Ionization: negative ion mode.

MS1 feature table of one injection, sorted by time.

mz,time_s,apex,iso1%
402.691,510,9.1e0,-
717.489,510,7.1e0,-
429.791,512,2.9e1,-
320.753,512,2.9e1,-
358.713,512,2.1e1,-
316.753,512,1.9e1,-
323.742,512,1.6e1,-
246.924,512,1.4e1,-
234.865,512,1.3e1,-
200.887,513,3.7e1,-
242.847,513,2.6e1,-
148.897,513,2.4e1,-
540.683,513,1.3e1,-
296.783,514,2.2e1,-
638.653,514,1.0e1,-
145.893,515,2.1e1,-
236.865,515,2.0e1,-
184.880,515,2.0e1,-
390.787,515,1.7e1,-
217.820,515,1.6e1,-
102.963,515,1.3e1,-
234.813,515,1.0e1,-
320.745,516,2.2e1,-
174.890,516,1.8e1,-
261.811,516,1.5e1,-
189.879,516,9.1e0,-
366.711,517,1.9e1,-
104.925,517,1.0e1,-
246.850,518,2.6e1,-
176.853,518,1.6e1,-
245.850,518,1.1e1,-
128.923,518,7.1e0,-
177.881,518,6.4e0,-
307.778,519,3.7e1,-
143.894,519,3.6e1,-
527.697,519,2.0e1,-
188.885,519,2.0e1,-
214.825,519,1.5e1,-
242.856,520,3.0e1,-
262.810,520,2.1e1,-
